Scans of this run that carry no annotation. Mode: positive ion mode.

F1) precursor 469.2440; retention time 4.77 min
```
83.0509 15.8
125.0949 18.0
141.0906 14.8
143.1055 29.2
161.0941 14.4
163.1113 12.4
165.0907 20.3
167.1060 17.3
183.0960 14.2
195.1029 18.5
195.1352 13.5
199.1575 14.8
211.1406 14.2
235.1820 14.1
237.1464 24.2
247.1388 19.8
249.1393 15.9
273.1537 17.6
275.1649 21.1
433.2917 14.8
436.2820 14.6
449.2885 13.3
450.2974 14.1
451.2722 15.6
453.2804 18.5
466.3084 15.1
467.2589 62.7
469.2408 100.0
```

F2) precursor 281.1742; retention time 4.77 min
```
97.0654 17.2
99.0434 19.6
99.0808 18.0
107.0827 30.2
109.1009 26.4
123.0438 17.7
123.0835 16.9
126.0634 18.0
126.0969 17.2
127.0430 20.2
127.1116 24.8
135.0783 18.3
149.0240 30.8
151.1051 19.1
163.1462 40.3
167.1077 18.5
205.1303 19.1
219.0981 18.3
225.1493 20.7
234.1587 17.7
235.2167 18.0
247.1753 28.6
262.1786 24.5
263.0824 17.7
263.1645 34.9
265.1433 24.3
265.1853 21.8
281.1717 100.0
```

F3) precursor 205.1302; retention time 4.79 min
```
87.0419 11.0
94.0591 12.9
95.0741 16.9
97.1047 21.5
98.0335 25.8
107.0872 17.2
108.0894 15.3
110.1036 18.1
111.0443 20.3
115.9749 16.3
118.0371 13.5
119.0479 19.0
123.0420 20.3
130.0839 15.3
163.1189 15.6
165.1437 18.4
172.0849 19.0
178.1248 24.2
179.1185 14.7
180.0927 18.1
181.0919 26.1
183.1102 18.4
186.0868 14.1
186.1356 14.7
189.0846 11.4
193.0983 15.0
202.0946 18.7
205.1321 100.0
```

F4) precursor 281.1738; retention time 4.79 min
```
85.1108 16.2
99.0467 18.0
109.1051 23.1
121.1022 23.9
129.0949 19.0
135.0784 27.0
138.0568 18.2
141.1267 17.5
149.0226 16.7
150.0309 23.9
167.1039 18.0
171.0668 16.7
187.1098 19.0
201.1349 19.0
205.1202 17.5
224.1264 16.7
247.1695 21.9
249.1550 16.7
263.1640 47.3
263.1976 22.1
264.2415 17.5
265.1504 27.0
265.1793 18.5
268.1175 16.7
271.1796 17.2
272.1265 17.7
274.1471 16.7
281.1714 100.0
```

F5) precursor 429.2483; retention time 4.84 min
```
111.0809 28.0
119.0900 22.5
125.0975 63.2
127.1118 28.3
133.0619 30.2
143.1093 23.4
151.1126 26.1
165.1246 30.8
169.1210 27.8
173.1165 33.5
189.1264 27.8
191.1092 27.2
203.1284 26.1
227.1238 25.0
241.1232 28.9
295.2260 63.7
307.1577 22.5
330.3102 30.0
360.2586 23.1
377.2744 23.6
395.2398 22.5
395.2820 47.8
396.2810 24.2
409.2566 26.7
411.2396 25.3
413.2554 56.1
427.2723 30.5
429.2518 100.0
```

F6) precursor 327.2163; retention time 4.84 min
```
83.0531 32.0
93.0703 71.5
107.0844 35.1
113.0941 33.3
125.0956 41.7
129.0587 35.5
135.1177 33.8
149.0972 45.2
150.1390 33.8
167.1064 96.0
171.1074 33.8
185.1063 32.0
197.1176 37.7
207.0849 31.6
207.1263 36.4
209.1427 34.6
237.1558 32.9
281.2064 55.7
285.2775 39.9
291.1970 100.0
293.2118 36.4
307.1685 40.4
307.1914 47.4
309.1585 36.0
309.2104 42.6
311.1806 63.1
311.2202 40.8
327.2128 58.3
```

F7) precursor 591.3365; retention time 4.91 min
```
109.0643 39.6
121.0989 60.4
124.0846 39.6
171.1030 54.1
183.0998 42.8
227.1283 92.6
235.1331 45.2
245.1372 92.6
345.1954 44.2
367.2124 55.8
369.2284 100.0
370.2390 42.0
379.2106 52.3
385.2203 65.0
387.2407 79.9
403.2317 87.3
411.1983 56.5
415.2309 66.4
539.3317 51.9
553.3094 56.9
555.3236 82.0
571.3086 80.6
572.3146 44.2
573.3159 54.1
574.3436 42.0
577.3965 53.0
589.2975 66.4
589.3176 71.4
```

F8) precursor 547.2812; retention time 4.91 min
```
99.0438 24.3
123.0788 27.5
171.1002 19.4
185.1358 21.8
189.1114 26.0
219.1333 26.2
221.1578 23.9
227.1209 26.2
245.1397 21.6
259.1631 21.4
266.1434 21.6
319.1533 18.8
335.1786 37.0
350.2012 27.7
351.1884 19.2
359.1681 46.7
369.2248 20.7
415.2329 99.8
416.2301 20.9
475.3039 18.8
504.2965 20.9
509.3038 22.4
510.3292 24.5
511.3283 21.4
529.2880 25.4
545.2685 40.0
545.2998 45.9
547.2861 100.0
```

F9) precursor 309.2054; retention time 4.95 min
```
93.0707 38.0
95.0857 47.2
99.0439 56.9
135.0837 33.3
139.0745 35.9
149.0934 53.9
163.1199 40.0
179.1486 32.8
183.0752 33.8
204.1147 39.5
211.1673 47.2
221.1333 36.9
231.7376 34.4
233.1510 42.6
238.2254 38.0
244.1812 33.3
247.2195 42.1
263.2310 34.4
265.2151 59.5
275.2023 44.6
289.1818 53.9
291.0980 33.8
291.1646 36.4
291.1948 100.0
291.6937 34.9
293.2124 67.2
293.2422 36.9
307.1958 33.8
```

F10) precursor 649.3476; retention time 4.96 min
```
95.0492 22.8
97.0674 29.5
121.1056 26.8
157.0822 24.0
163.0757 24.7
171.1010 36.1
213.1142 45.8
217.1184 23.6
227.1285 100.0
228.1386 23.0
245.1395 31.4
259.1814 28.1
287.1639 32.9
365.2320 26.0
369.1997 26.4
397.2214 32.9
401.2166 49.4
415.2320 43.9
435.2377 27.4
441.2149 30.2
442.2228 34.8
459.2223 34.8
611.3100 52.7
613.3185 57.2
629.3290 33.8
647.3394 57.2
647.3857 62.6
649.3522 61.8
```

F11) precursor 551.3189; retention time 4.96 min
```
91.0526 20.8
125.0993 14.2
147.0830 12.3
205.1234 12.3
213.1059 11.3
217.0920 10.9
245.1378 15.8
249.1467 11.0
251.1230 12.4
265.1390 11.3
267.1523 10.5
307.1889 12.4
309.1681 13.6
309.2010 11.4
333.1965 11.5
335.1825 31.9
336.1895 20.5
347.1824 14.3
352.2266 10.7
409.2147 11.7
491.2843 10.8
515.3321 11.1
533.3173 18.8
535.3205 12.3
548.3495 10.9
549.3031 65.3
549.3812 10.6
551.3172 100.0
```

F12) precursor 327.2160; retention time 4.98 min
```
93.0707 26.3
97.0636 41.2
99.0405 43.3
123.0778 39.7
139.0748 37.2
141.1267 30.0
143.0747 27.4
155.1025 27.4
165.1310 28.1
169.1184 33.2
181.1552 34.7
183.1094 38.3
184.0602 27.4
189.0518 27.1
189.1140 28.5
229.0821 27.4
267.2018 37.5
273.1835 30.7
289.1799 26.7
291.1954 35.7
293.2087 52.0
308.2226 27.4
309.1622 33.6
309.2054 30.7
311.1689 32.5
311.2525 27.1
325.1994 44.8
327.2128 100.0
```

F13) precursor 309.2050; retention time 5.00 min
```
95.0858 35.4
99.0431 36.6
99.0781 33.3
105.0670 21.7
121.0613 29.2
121.0998 37.5
133.0694 22.9
139.1112 21.7
143.0840 21.7
151.0947 27.4
161.0987 20.5
165.0892 33.6
175.0781 22.0
177.1293 22.0
193.1247 42.0
205.1268 26.8
211.1226 25.0
211.1738 21.4
247.1130 25.9
273.1852 25.0
275.1967 31.0
290.1790 24.4
291.1959 30.7
291.2666 20.8
293.2123 45.8
307.1517 37.2
307.1908 22.0
309.2025 100.0
```

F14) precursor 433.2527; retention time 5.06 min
```
81.0717 5.7
107.0865 11.5
125.0631 5.2
125.0952 9.8
147.0863 6.1
149.0927 5.4
151.1100 6.8
171.1040 6.4
187.1049 7.4
195.1379 5.4
196.1028 7.2
210.1099 5.2
227.1288 14.1
231.1099 5.5
243.1580 8.5
245.1381 17.4
246.1472 8.9
261.1514 7.2
269.1043 5.5
335.1851 15.8
398.2256 6.7
413.2519 12.8
414.2586 5.4
415.2374 18.5
417.2374 6.4
417.2644 8.0
431.2401 30.2
433.2541 100.0
```

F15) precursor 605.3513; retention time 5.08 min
```
99.0439 36.7
125.0957 55.6
143.1070 35.5
153.0916 71.3
157.0869 52.1
179.1077 38.6
207.1392 34.3
213.1113 35.5
227.1268 65.1
245.1357 48.8
307.1951 38.6
341.1949 49.7
369.2245 30.9
393.2232 30.6
397.2228 31.5
399.2388 35.8
415.2430 42.9
417.2470 34.0
425.2292 35.5
445.2368 42.9
485.2067 31.2
569.3368 72.9
585.3061 33.3
585.3389 29.9
585.3605 40.4
587.3420 43.2
602.3713 35.5
603.3640 100.0
```

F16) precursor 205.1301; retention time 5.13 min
```
83.0454 11.8
85.0686 13.0
99.0458 5.0
99.8686 9.5
101.0602 9.5
117.0671 10.6
130.0883 15.7
135.0783 9.3
149.0229 8.1
149.1006 10.4
150.0269 7.5
158.0827 9.1
163.0908 7.5
164.1003 15.1
165.1359 12.0
169.1194 7.2
172.0691 12.0
179.1210 12.0
179.9974 6.6
182.0919 13.9
185.0791 9.7
186.1056 15.1
189.1172 8.9
190.1027 9.3
205.1323 100.0
```

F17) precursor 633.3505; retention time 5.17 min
```
125.0936 49.3
135.0813 36.7
151.1143 36.4
183.1038 41.0
209.1156 34.1
213.1118 57.3
227.1277 100.0
231.1253 50.4
239.1304 33.5
245.1407 45.8
253.1427 52.4
293.1786 35.5
383.2127 33.0
387.2020 40.7
391.2120 33.2
401.2210 42.4
413.2198 36.4
427.2327 82.2
428.2335 41.6
441.2601 34.7
443.2245 65.6
445.2404 47.6
457.2420 36.4
493.2695 35.8
597.3250 40.4
613.3213 59.6
615.3444 75.6
631.3549 65.3
```

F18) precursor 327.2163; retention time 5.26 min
```
95.0855 39.6
98.9865 55.1
111.0778 52.4
119.0848 62.5
127.1117 46.5
129.0564 61.5
133.0655 52.9
137.1030 43.3
139.1107 58.8
155.1041 55.1
161.0972 42.2
171.1395 46.5
179.1065 47.6
199.1155 45.5
209.1165 52.9
213.0637 44.9
265.2107 44.9
275.1921 46.0
285.2765 49.2
291.1974 61.5
293.2127 49.2
307.2279 100.0
308.1976 44.9
309.2072 59.4
309.2376 56.7
311.1753 47.6
311.2166 92.5
325.1938 50.8
```

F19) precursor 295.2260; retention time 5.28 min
```
99.0802 44.7
121.1021 32.7
125.0632 31.8
125.0970 38.3
151.0747 29.5
153.0955 29.5
160.0862 30.0
161.1343 49.8
163.1417 54.8
173.1479 36.4
175.1523 31.3
177.1708 52.1
179.1078 89.8
195.1003 59.4
201.1714 33.6
209.1161 38.7
213.1595 46.1
219.1364 30.0
233.2380 33.6
234.1010 51.6
249.0796 51.6
251.2083 30.0
261.2225 48.4
277.2148 100.0
278.2215 40.6
279.2357 41.5
293.1819 35.0
295.2238 64.1
```

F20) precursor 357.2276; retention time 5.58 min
```
83.0889 17.5
111.0791 21.3
127.1105 21.3
129.0541 17.7
133.1031 15.2
134.1096 14.9
142.1273 16.0
149.1312 14.9
157.0840 22.5
161.1014 17.3
172.0946 14.3
179.1077 14.5
183.1118 17.1
197.1105 17.9
206.0990 14.7
216.1360 15.4
244.2245 22.5
279.2278 25.0
281.2076 23.2
285.1336 17.9
298.2249 16.6
319.2647 15.6
322.1770 14.9
323.2556 33.3
337.2727 14.7
339.7233 15.4
341.2326 19.8
357.2280 100.0
```

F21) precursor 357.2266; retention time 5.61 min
```
89.0228 22.8
91.0582 24.4
97.1011 33.1
109.0671 24.1
114.0835 21.3
125.0985 31.9
135.1153 30.0
144.0655 20.3
185.1286 20.6
185.1549 23.8
189.0954 33.7
212.1100 21.3
212.1621 25.0
235.1424 20.3
256.1954 20.3
279.2243 27.8
293.2200 22.5
301.2313 23.8
309.2073 26.6
319.2738 20.3
320.2217 27.8
323.2647 29.4
335.2094 21.9
337.2307 23.8
341.2421 28.4
349.6850 22.8
355.2755 54.1
357.2287 100.0
```

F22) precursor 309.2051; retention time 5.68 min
```
81.0717 36.8
107.0727 41.5
109.0670 51.3
119.0950 35.2
122.1083 36.8
123.0810 95.3
124.0802 35.2
125.0973 100.0
131.0847 81.9
139.0773 34.7
151.1080 54.9
151.1906 34.7
153.0935 36.3
161.1278 33.2
163.0750 56.5
167.1052 58.5
169.0875 37.3
171.0916 33.2
175.1153 38.9
178.1030 34.7
187.1484 36.3
209.1554 40.9
222.0811 56.0
250.1589 34.2
273.1815 73.0
279.1364 33.2
291.1951 76.2
293.2101 90.7
```

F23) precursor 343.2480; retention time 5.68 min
```
93.0677 16.4
107.0862 19.9
109.0996 46.1
123.0802 23.0
125.0947 34.0
127.0779 14.1
127.1082 35.3
133.0998 17.8
147.1166 23.7
151.1100 19.1
155.1117 29.9
169.1197 17.4
171.0982 17.0
179.1795 14.5
183.1021 27.6
184.0735 19.9
185.1359 15.8
189.1199 24.7
193.1270 15.1
209.1899 15.1
218.0840 15.1
227.1260 35.1
299.1594 22.4
307.1872 20.5
309.2771 14.5
314.1559 16.4
326.2022 16.2
343.2448 100.0
```

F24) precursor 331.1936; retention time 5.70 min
```
82.0754 23.8
113.0644 19.5
121.0999 22.4
124.1223 19.8
129.0518 19.8
147.0974 21.5
149.1021 34.4
151.1077 21.8
155.0875 20.6
157.0844 18.9
159.0063 18.6
166.0953 21.2
169.0898 21.8
197.1409 19.2
209.1612 21.2
215.1464 19.5
233.0982 20.1
254.1191 19.8
268.1888 18.9
268.2832 22.9
275.1945 20.1
307.1656 21.5
311.2293 20.1
313.1874 58.7
313.2909 20.1
314.1912 19.5
329.2272 26.6
331.1936 100.0
```

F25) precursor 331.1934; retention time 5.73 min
```
86.0635 20.7
92.0569 20.9
105.0683 17.7
125.1299 17.4
135.1246 20.9
149.0594 20.4
151.0930 17.1
153.1294 17.4
154.0939 17.9
181.1211 18.2
186.0975 21.2
193.1603 17.1
199.0426 17.1
201.1094 17.9
209.0521 18.8
213.1624 16.6
221.1569 16.3
227.1963 16.3
236.1801 18.2
276.1405 25.8
295.2628 18.5
296.1945 22.0
313.1852 52.7
313.2582 17.7
314.1905 39.4
329.2321 17.7
329.3642 17.7
331.1922 100.0
```

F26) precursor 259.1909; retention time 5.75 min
```
91.0506 20.2
97.0615 26.2
97.0997 24.6
99.0812 67.7
100.0833 22.2
113.0962 23.8
117.0563 27.0
125.0958 92.3
130.1246 41.9
131.1084 27.4
141.0841 22.2
143.1051 43.1
144.1057 28.2
149.0958 26.6
159.1042 20.2
171.1031 91.9
172.1083 32.7
177.1020 30.2
178.0981 25.4
186.1056 38.3
189.1121 100.0
190.1082 21.8
199.1015 25.4
203.1727 22.2
205.1640 22.2
213.2059 21.0
223.1986 23.0
243.2128 20.2
```

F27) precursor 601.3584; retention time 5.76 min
```
97.0688 19.8
107.0872 21.9
143.1045 20.2
169.1210 19.6
171.1013 36.5
189.1061 20.0
189.1213 28.1
195.1029 21.5
199.1463 20.4
227.1270 100.0
228.1272 36.4
241.1503 22.9
245.1419 22.1
253.1421 38.8
369.2203 24.6
387.2372 28.5
395.2412 29.2
401.2138 24.2
413.2458 25.8
415.2339 31.2
441.2488 31.2
563.3477 20.4
565.3394 52.9
581.3314 21.4
582.3413 21.0
583.3403 28.7
599.3273 24.2
599.3672 26.5
```

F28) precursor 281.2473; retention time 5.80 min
```
81.0699 39.8
95.0868 68.2
97.0672 100.0
109.0650 38.1
109.1032 44.3
110.1118 36.9
113.0623 46.0
113.0989 39.2
115.0794 50.6
121.0984 61.4
125.0953 55.7
133.1022 40.9
151.1149 64.2
165.1599 48.3
169.1194 39.8
183.1104 36.4
185.1386 41.5
213.1855 46.0
221.1875 44.9
245.2288 61.4
262.1714 43.8
263.1592 40.9
263.2413 37.5
264.1379 42.6
264.2028 38.6
265.1776 48.9
265.2505 35.8
281.2450 80.1
```

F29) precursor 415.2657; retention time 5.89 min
```
83.0854 3.0
97.0988 3.2
101.0611 3.8
107.0728 3.2
114.0947 3.2
120.0914 3.2
133.0849 3.5
143.0794 3.2
165.0926 3.1
168.1798 3.2
191.1458 3.1
195.0798 3.1
205.1242 4.9
256.1796 3.2
263.1696 3.8
272.1658 3.1
275.2607 5.4
325.2737 5.7
327.3326 3.4
339.3446 3.3
341.2422 3.4
354.2054 3.4
398.3107 3.1
398.3596 4.3
399.2556 3.2
399.2887 5.1
413.2246 3.8
415.2663 100.0
```

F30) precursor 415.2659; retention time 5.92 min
```
85.0649 4.1
93.0706 4.2
111.1134 4.2
119.0838 6.5
123.0813 9.2
133.1055 4.7
141.0902 4.1
160.0966 7.4
163.1087 6.5
167.0704 6.3
171.1011 4.7
182.0824 4.2
191.0771 4.4
199.1071 5.5
231.1719 5.1
275.2557 4.1
319.2777 5.7
325.2731 8.7
327.2908 6.0
328.2107 4.3
367.2083 4.8
377.2674 5.6
386.2414 4.7
396.2726 4.1
398.3314 7.3
413.2540 7.5
413.2945 5.7
415.2659 100.0
```

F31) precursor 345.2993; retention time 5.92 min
```
101.0582 64.3
111.1153 46.4
121.0991 67.9
123.0791 57.1
125.0961 54.8
133.1017 66.1
134.1051 43.5
139.1099 50.0
141.1243 51.8
157.0885 44.0
161.0838 51.2
165.1309 73.8
175.0984 41.7
179.1486 63.1
183.1101 42.8
183.1801 41.7
209.1958 45.8
221.1901 57.7
227.2060 86.3
255.2351 66.7
291.2675 72.6
307.2622 60.7
309.2430 85.1
327.1991 100.0
327.2497 94.6
327.2821 56.5
328.1983 73.2
328.2505 57.1
```

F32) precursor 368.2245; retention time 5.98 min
```
86.1058 5.9
91.0539 16.5
97.0987 5.1
99.0827 7.5
105.0682 5.9
107.0880 5.6
133.1031 5.7
134.1095 5.6
135.0791 5.2
139.1199 5.5
153.0984 5.5
159.0074 7.3
171.0084 7.0
173.1209 6.5
177.1244 4.9
183.0965 7.3
195.1351 5.8
249.1515 5.2
252.1983 5.0
253.1812 5.2
309.1841 7.9
327.1989 100.0
328.2020 21.2
331.2586 6.5
333.2735 6.0
340.2692 5.3
345.2090 91.2
346.2117 20.8
```

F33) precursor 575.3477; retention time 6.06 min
```
135.0820 23.9
140.1129 39.0
171.1008 31.3
184.1662 23.5
191.1020 25.5
193.1216 54.8
205.1205 25.5
213.1164 46.1
217.1369 26.1
227.1257 100.0
228.1281 30.6
235.1456 32.3
245.1421 51.6
247.1691 24.5
249.1509 29.7
267.1642 23.5
271.1893 32.6
293.2132 27.1
313.2704 33.9
329.2272 27.1
371.2400 56.2
525.3781 23.9
541.3124 25.5
557.3286 25.5
558.3288 33.5
560.3519 25.5
573.3036 26.1
573.3575 27.1
```

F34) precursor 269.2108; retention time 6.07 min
```
91.0545 75.2
93.0687 72.4
95.0871 68.7
97.1010 64.0
98.9838 53.8
107.0834 37.4
109.1019 68.7
113.0933 41.6
119.0860 89.3
121.0657 57.0
123.1149 95.8
133.0986 48.1
135.1143 70.6
141.1289 76.6
147.1119 45.3
151.1478 50.9
161.1357 48.1
165.1233 63.1
179.1370 47.2
191.1815 52.8
205.1953 63.6
217.1930 44.8
233.1904 72.0
235.2046 99.1
239.1345 37.4
251.2009 100.0
253.2152 43.0
269.2133 100.0
```

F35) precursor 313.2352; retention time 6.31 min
```
83.0853 2.8
93.0691 2.8
111.1155 2.7
115.0731 2.5
119.0912 2.4
123.1142 2.4
125.0973 6.6
135.1199 2.6
141.0912 2.6
168.1436 3.1
175.1522 4.5
181.1221 2.6
181.1596 2.8
186.1056 2.4
193.1050 2.6
205.2124 2.9
209.1199 2.7
211.1718 2.8
217.1456 5.4
246.0735 3.1
255.1083 3.0
267.2727 2.5
269.2415 2.8
277.2197 6.1
295.1114 3.0
295.2292 3.2
297.2416 4.6
313.2355 100.0
```

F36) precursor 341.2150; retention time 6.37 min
```
91.0568 23.3
93.0710 20.4
107.0841 22.4
123.0825 20.7
123.1188 27.4
149.0229 19.9
151.1076 22.7
160.0283 19.3
161.0989 20.7
161.1317 19.0
163.0732 71.4
169.1220 20.2
170.1542 23.0
171.1134 19.6
177.1681 19.0
191.1083 19.9
243.1973 19.3
254.1882 20.4
263.2373 30.2
296.2930 36.4
298.2768 26.6
305.2469 26.3
307.2650 39.2
321.2445 29.4
323.2593 100.0
324.2640 47.6
325.2760 21.9
341.2110 96.1
```

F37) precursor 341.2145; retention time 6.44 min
```
83.0527 21.1
91.0539 24.5
95.0870 29.2
105.0323 24.7
125.0965 21.4
141.0935 25.0
149.1321 17.2
151.1420 18.0
154.0963 18.5
163.0754 46.4
165.1270 23.7
171.0107 35.9
185.0271 20.8
185.1602 18.2
200.0450 17.2
229.1601 17.4
285.2545 24.5
294.2898 17.7
298.2716 31.0
305.2469 25.3
307.2602 20.8
321.2772 31.8
322.2481 22.4
322.2844 18.2
323.1774 17.4
323.2612 34.4
339.2495 22.9
341.2144 100.0
```

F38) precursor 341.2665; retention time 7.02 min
```
85.0668 1.5
95.0508 1.4
109.1011 3.6
111.1172 1.9
113.0582 2.1
137.1345 1.6
165.1290 1.4
165.1641 1.3
199.1745 1.3
227.1484 1.7
251.1737 1.3
253.2581 1.3
280.2710 2.3
281.2550 1.4
287.2729 1.8
298.2757 2.4
299.2972 1.3
300.3196 1.3
301.1415 2.9
305.2502 1.4
307.2597 1.5
319.6878 1.3
320.7052 1.4
323.2618 3.2
325.2700 1.5
331.6521 1.3
339.3225 2.3
341.2664 100.0
```

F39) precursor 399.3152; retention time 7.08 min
```
81.0718 5.6
83.0872 7.0
107.0885 12.2
121.0988 9.7
135.1148 7.9
145.1016 6.5
147.0565 6.2
149.0983 5.3
151.1130 6.9
151.1493 5.2
177.1629 8.1
191.1404 6.5
191.1804 19.0
195.1397 13.1
199.0827 5.3
205.1983 6.1
207.1373 13.1
207.1823 5.6
217.1927 5.4
219.2142 9.0
233.1440 5.3
299.1634 10.1
305.1831 6.3
311.2937 27.0
329.2381 5.4
347.3420 6.2
354.2504 5.2
399.3100 100.0
```

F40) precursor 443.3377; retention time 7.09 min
```
83.0890 6.3
109.1006 8.8
133.0678 7.8
143.0709 8.8
145.1028 6.1
161.0914 8.4
181.1249 8.7
189.1721 5.8
203.1190 5.8
215.1400 6.7
215.1816 6.9
251.1737 5.6
259.1780 8.5
285.2357 6.8
303.1941 6.6
305.1797 6.6
311.2936 10.8
399.3300 6.3
401.3255 5.6
407.3138 7.6
417.3380 5.6
423.3493 5.7
426.3071 8.2
427.3207 17.5
441.3214 6.8
441.3547 8.8
441.4496 15.1
443.3367 100.0
```

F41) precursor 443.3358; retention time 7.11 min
```
94.0764 5.3
95.0843 5.7
97.0658 5.6
109.1028 6.5
121.1011 5.2
127.1147 4.9
155.0999 6.4
157.1009 7.2
175.1139 4.9
183.1094 5.6
185.1394 5.6
213.1202 4.7
243.1819 4.9
247.1256 4.9
270.1970 6.6
299.2504 6.6
311.2892 8.7
312.2888 7.0
340.3209 4.7
399.3293 6.4
409.2997 6.9
423.3110 5.1
425.3352 5.7
426.3413 6.6
441.2963 4.6
441.3335 10.0
441.4572 5.6
443.3365 100.0
```

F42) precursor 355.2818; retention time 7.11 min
```
81.0681 10.0
82.0772 10.0
95.0850 13.5
119.8627 8.6
121.0650 9.2
121.1065 9.2
135.1130 13.5
139.1497 9.4
145.0982 10.0
148.0949 8.6
166.1338 8.7
182.1152 9.0
183.1424 8.4
201.1376 19.1
273.2721 9.5
295.1432 9.4
297.2474 8.8
302.2277 9.4
313.2934 14.7
319.2658 15.9
320.2728 11.0
331.3036 11.1
335.3010 8.6
337.2741 10.0
344.2269 11.6
353.3233 9.2
353.3464 11.5
355.2819 100.0
```

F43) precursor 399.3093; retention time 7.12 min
```
97.1040 10.3
101.0999 8.8
123.1195 6.6
145.0838 6.2
150.1390 6.0
163.1061 6.0
167.1063 6.2
173.1531 6.4
175.1522 8.2
184.0717 6.0
185.0845 7.0
189.1620 6.4
204.1884 6.5
227.1063 8.4
242.1598 6.5
255.2336 6.2
256.2081 6.2
257.2051 8.0
259.1696 6.0
263.2373 9.6
287.1952 6.2
311.2945 27.9
312.2876 10.9
317.2822 6.8
324.2679 6.4
347.1654 6.1
356.2848 10.2
399.3086 100.0
```

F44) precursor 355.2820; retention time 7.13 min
```
93.0706 17.3
97.1046 12.7
99.0834 10.8
109.1065 16.5
111.1259 9.8
122.1040 8.6
123.1188 10.1
134.1028 9.4
147.1168 8.6
169.1582 9.5
191.1815 8.6
215.1173 10.0
221.1983 8.4
277.2133 10.0
318.2880 13.8
321.2001 9.0
325.1922 17.2
327.2101 10.5
332.3075 13.4
336.2758 14.5
337.2760 10.2
339.2570 16.0
344.1678 9.8
353.1960 11.1
353.2458 9.8
353.3080 10.8
353.3527 8.7
355.2809 100.0
```

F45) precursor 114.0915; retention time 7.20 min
```
97.0399 8.9
114.0914 100.0
```

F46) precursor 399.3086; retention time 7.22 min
```
97.0674 5.3
109.0643 4.5
109.0987 7.9
111.1125 4.9
111.1301 4.7
115.0368 4.1
124.9988 4.5
125.0565 7.7
142.0444 4.6
144.1407 5.0
163.1569 4.6
177.1232 5.3
219.1835 4.1
227.1423 7.1
266.2066 5.0
267.2326 4.2
299.1607 9.7
311.2932 8.7
312.3827 4.7
352.3578 7.3
363.2078 4.2
371.3227 4.7
380.3022 4.3
397.2208 4.6
397.2947 4.5
397.3299 5.3
397.4132 7.5
399.3100 100.0
```

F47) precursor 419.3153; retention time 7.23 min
```
89.0566 73.8
109.1130 36.9
124.0780 40.5
125.0617 50.6
133.1009 39.3
143.0698 36.9
165.0899 36.9
181.1251 41.1
185.1348 41.7
207.1078 44.0
228.1832 38.1
259.1825 42.3
261.1835 56.5
277.1605 36.9
311.2902 92.3
333.1598 38.7
355.1713 36.9
357.3257 58.3
360.2699 38.1
373.3149 45.2
374.3246 36.9
377.2934 57.1
383.2897 75.0
383.3322 47.6
385.3081 61.9
403.3192 85.7
404.3211 47.6
419.3119 100.0
```

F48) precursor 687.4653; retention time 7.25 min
```
111.0798 24.3
171.1010 48.6
187.0941 22.5
189.1008 27.4
191.1485 20.2
227.1268 100.0
229.1188 24.5
239.1375 23.0
245.1382 28.9
265.1178 22.3
289.1762 23.3
293.2166 24.3
305.2488 21.7
379.2173 21.5
397.2194 79.8
415.2294 60.4
416.2384 23.5
467.3344 31.2
481.3544 77.5
497.3497 36.6
634.4395 20.5
651.4391 49.4
652.4418 55.8
653.4415 35.0
667.4462 21.0
668.4223 21.7
685.4221 41.2
685.4604 35.8
```

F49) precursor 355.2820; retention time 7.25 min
```
95.0895 8.1
98.0610 7.4
99.0795 8.4
100.0748 21.0
101.0802 6.2
111.1213 7.9
112.1236 5.9
115.0965 7.8
133.0973 6.5
139.1075 7.1
173.1190 6.2
199.0313 6.9
203.1352 7.0
235.2064 6.0
242.1474 6.2
254.1217 7.1
282.2607 6.8
296.3015 7.0
313.2950 6.1
318.2868 9.8
322.2448 7.0
335.2893 10.7
336.2989 16.9
338.3382 8.3
344.6917 6.7
353.2737 6.0
353.3127 10.1
355.2803 100.0
```

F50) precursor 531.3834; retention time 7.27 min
```
107.0851 6.0
141.0888 8.5
160.1232 5.3
180.1002 6.1
183.1128 8.4
186.0894 5.7
191.1774 15.4
201.1224 5.1
235.1284 6.8
247.1331 5.8
273.2590 5.5
285.2394 6.8
287.1650 5.3
317.2150 6.1
413.2877 6.4
445.3066 5.5
451.3209 10.7
452.3203 9.8
453.3534 7.1
461.3183 5.9
498.3709 6.0
504.2866 5.1
513.3522 10.0
513.4330 5.1
521.7979 6.8
529.3470 18.4
529.4024 5.2
531.3846 100.0
```

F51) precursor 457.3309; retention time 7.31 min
```
99.1151 19.2
119.0881 17.2
135.0453 29.5
135.1206 17.8
137.0611 20.9
147.1191 32.1
149.1380 15.3
151.1516 15.3
153.0587 19.0
165.1297 20.7
175.1508 14.9
187.1529 21.5
243.1818 15.3
271.2035 18.8
275.2744 30.9
313.2159 20.2
313.2738 19.6
340.2766 15.9
381.2726 23.1
395.3311 23.7
396.3334 14.9
411.3227 17.8
425.3439 15.7
429.3348 18.4
439.3500 32.1
455.3419 35.6
455.4643 16.8
457.3360 100.0
```

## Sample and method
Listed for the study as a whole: Homo sapiens, environmental samples
Mass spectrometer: maXis
Preparation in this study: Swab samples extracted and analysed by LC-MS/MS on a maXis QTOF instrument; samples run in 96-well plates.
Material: house wall surface
Data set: Amazon skin and environmental samples
